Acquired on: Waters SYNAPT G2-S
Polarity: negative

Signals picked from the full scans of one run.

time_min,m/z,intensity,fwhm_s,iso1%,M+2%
7.97,445.077,5.1e2,12,-,-
7.97,442.117,4.4e2,10,-,-
7.97,727.265,4.4e2,7,-,-
7.97,428.111,4.3e2,11,-,-
7.97,402.110,3.8e2,9,-,-
7.97,480.128,3.4e2,9,-,-
7.99,631.378,2.2e3,4,-,-
7.99,444.076,9.7e2,11,-,-
7.99,348.153,3.1e2,9,-,-
8.00,800.375,1.2e3,3,-,-
8.00,200.994,4.7e2,8,-,-
8.00,344.772,3.6e2,12,-,-
8.02,351.179,2.1e3,8,24,-
8.04,307.154,2.0e3,12,17,-
8.04,313.236,5.6e2,6,-,-
8.04,393.189,4.3e2,10,-,-
8.06,377.158,1.1e3,5,17,-
8.08,445.218,1.7e3,6,-,-
8.08,529.061,1.4e3,89,-,-
8.08,391.174,8.2e2,11,-,-
8.08,557.008,3.2e2,12,-,-
8.10,293.211,2.0e3,7,17,-
8.10,343.249,4.6e2,7,-,-
8.10,374.165,4.1e2,12,-,-
8.12,551.044,3.8e2,10,-,-
8.14,342.136,3.8e3,11,-,-
8.14,365.194,1.8e3,7,20,-
8.15,538.310,2.6e3,4,-,-
8.15,315.253,2.5e3,3,-,-
8.15,371.243,2.0e3,3,-,-
8.15,478.288,1.1e3,4,-,-
8.15,493.033,9.9e2,11,-,-
8.15,575.280,7.2e2,4,-,-
8.15,224.021,3.4e2,6,-,-
8.17,355.247,1.1e3,4,-,-
8.17,723.371,5.9e2,4,-,-
8.17,443.205,5.0e2,5,-,-
8.19,524.273,2.6e3,7,32,-
8.19,271.064,2.3e3,5,-,-
8.19,638.324,1.2e3,4,-,-
8.19,343.140,7.7e2,9,-,-
8.19,319.153,4.6e2,10,-,-
8.19,422.980,3.6e2,12,-,-
8.19,401.209,3.2e2,9,-,-
8.20,702.276,5.8e2,9,-,-
8.20,295.117,3.2e2,15,-,-
8.22,271.227,6.8e2,6,-,-
8.22,347.186,4.2e2,10,-,-
8.22,371.148,4.0e2,10,-,-
8.22,279.123,3.8e2,12,-,-
8.22,438.954,3.7e2,12,-,-
8.22,795.390,3.4e2,10,-,-
8.24,251.128,3.0e3,14,20,-
8.27,612.325,1.7e3,4,-,-
8.27,447.130,5.1e2,7,-,-
8.27,809.389,5.1e2,12,-,-
8.27,552.308,4.3e2,6,-,-
8.28,178.983,3.1e2,22,-,-
8.30,249.112,2.4e3,8,11,-
8.30,379.047,3.4e2,21,-,-
8.32,588.323,1.4e3,6,-,-
8.34,279.232,2.1e3,4,-,-
8.34,373.163,1.9e3,28,29,-
8.34,554.295,1.2e3,3,-,-
8.34,367.210,1.0e3,18,-,-
8.34,567.336,7.6e2,4,-,-
8.34,112.985,7.5e2,6,-,-
8.34,556.298,4.5e2,9,-,-
8.35,331.066,6.9e2,7,22,-
8.37,778.366,3.2e2,5,-,-
8.39,295.226,5.3e3,4,16,-
8.39,795.399,5.4e2,20,28,-
8.39,269.211,3.1e2,7,-,-
8.40,641.323,1.3e3,8,-,-
8.42,221.154,2.5e3,4,-,-
8.45,363.179,2.6e3,8,24,-
8.45,452.275,1.1e3,8,-,-
8.45,777.362,6.4e2,38,-,-
8.45,792.382,3.5e2,34,-,-
8.45,499.715,3.1e2,14,-,-
8.47,550.347,1.4e3,3,-,-
8.47,371.125,6.3e2,22,-,-
8.47,809.382,4.3e2,7,-,-
8.47,309.172,3.9e2,17,-,-
8.47,456.085,3.8e2,18,-,-
8.48,816.379,3.1e2,40,-,-
8.50,293.211,1.7e3,4,-,-
8.50,269.213,5.4e2,13,-,-
8.52,263.128,1.6e3,8,15,-
8.54,670.399,2.4e3,3,-,-
8.54,815.376,5.4e2,42,-,-
8.54,696.414,5.2e2,5,-,-
8.54,285.080,4.8e2,4,-,-
8.55,297.242,1.7e3,4,-,-
8.55,313.237,1.7e3,4,-,-
8.55,271.225,7.0e2,9,-,-
8.55,500.722,5.0e2,13,30,-
8.55,325.183,3.2e2,12,-,-
8.57,794.396,2.0e3,60,-,-
8.57,371.241,1.1e3,4,-,-
8.57,343.248,6.1e2,7,-,-
8.57,315.251,5.9e2,3,-,-
8.57,419.169,4.9e2,14,-,-
8.57,439.158,3.4e2,7,-,-
8.59,500.221,4.5e2,17,-,-
8.59,809.389,4.1e2,21,-,-
8.60,255.232,1.7e3,5,-,-
8.60,112.985,1.1e3,6,-,-
8.60,531.296,3.3e2,7,-,-
8.63,566.341,1.4e3,4,-,-
8.63,533.226,6.7e2,6,46,-
8.63,557.002,3.6e2,13,-,-
8.65,330.173,8.2e2,17,-,-
8.69,533.228,7.9e2,17,40,-
8.70,793.393,3.8e3,68,-,-
8.70,204.981,3.7e2,61,-,-
8.70,596.282,3.2e2,16,-,-
8.72,478.289,4.0e3,5,-,-
8.72,955.443,1.2e3,28,-,-
8.74,281.248,4.2e2,11,-,-
8.74,360.128,3.3e2,15,-,-
8.77,250.144,3.3e3,7,-,-
8.79,345.169,9.8e2,9,27,-
8.79,383.186,4.3e2,14,-,-
8.82,295.226,1.3e3,7,-,-
8.82,956.447,5.5e2,33,-,-
8.82,269.211,4.5e2,8,-,-
8.83,791.377,6.7e2,21,-,-
8.85,580.356,4.3e3,3,-,-
8.87,462.295,1.3e3,4,-,-
8.90,552.362,5.2e3,4,-,-
8.90,492.343,2.5e3,4,-,-
8.90,415.247,2.0e3,3,-,-
8.92,299.258,5.7e3,3,18,-
8.92,554.339,1.2e3,5,-,-
8.92,297.243,8.2e2,5,-,-
8.92,367.244,4.9e2,10,-,-
8.92,415.171,3.3e2,5,-,-
8.95,347.184,4.8e3,8,22,8
8.95,249.150,6.1e2,3,-,-
8.95,269.211,5.2e2,10,-,-
8.97,809.384,3.1e2,9,-,-
9.00,550.347,9.1e2,7,-,-
9.00,628.379,4.1e2,6,-,-
9.02,610.366,3.9e3,6,39,-
9.02,325.109,1.6e3,5,-,-
9.02,621.391,9.7e2,4,-,-
9.03,297.242,1.3e3,4,25,-
9.03,385.116,6.8e2,15,-,-
9.03,337.038,4.0e2,13,-,-
9.05,313.110,1.5e3,5,31,-
9.05,118.925,3.9e2,9,-,-
9.07,359.185,5.4e2,8,-,-
9.07,505.296,4.1e2,5,-,-
9.09,603.313,4.9e2,13,41,-
9.10,568.355,1.6e3,3,-,-
9.10,636.381,5.1e2,4,33,-
9.10,171.947,3.4e2,20,-,-
9.10,425.159,3.1e2,5,-,-
9.12,351.125,3.1e3,5,-,-
9.12,369.142,2.7e3,15,22,-
9.12,269.211,5.0e2,7,-,-
9.12,293.178,4.6e2,32,-,-
9.12,309.144,4.6e2,7,-,-
9.12,437.129,4.3e2,10,-,-
9.12,398.168,3.5e2,4,-,-
9.14,313.109,2.1e3,4,-,-
9.14,397.166,5.6e2,6,-,-
9.14,603.319,5.2e2,11,39,-
9.15,292.130,9.1e2,5,-,-
9.15,625.299,3.5e2,17,-,-
9.20,571.284,1.2e3,41,34,-
9.20,271.226,1.0e3,6,-,-
9.22,595.283,1.4e3,65,-,-
9.22,265.108,6.7e2,15,-,-
9.22,265.146,3.7e2,9,-,-
9.22,452.201,3.6e2,13,-,-
9.23,283.264,4.4e2,12,-,-
9.23,429.283,3.8e2,3,-,-
9.23,121.029,3.3e2,18,-,-
9.27,155.951,3.1e2,5,-,-
9.29,339.125,3.4e3,4,28,-
9.29,451.197,1.7e3,20,-,-
9.32,118.924,5.5e2,31,-,-
9.34,452.198,3.2e2,13,-,-
9.34,357.159,3.2e2,9,-,-
9.34,172.098,3.2e2,26,-,-
9.37,429.154,5.6e2,8,-,-
9.37,498.926,5.0e2,8,-,-
9.37,184.098,3.2e2,29,-,-
9.38,473.180,4.2e2,10,-,-
9.40,271.227,5.4e3,3,-,-
9.40,385.190,3.5e2,10,-,-
9.42,429.261,2.7e3,7,22,-
9.42,351.216,2.5e3,8,23,-
9.42,325.131,2.1e3,3,-,-
9.42,355.119,8.6e2,9,-,-
9.42,299.258,7.8e2,11,-,-
9.42,248.959,5.6e2,10,-,-
9.42,435.309,4.3e2,3,-,-
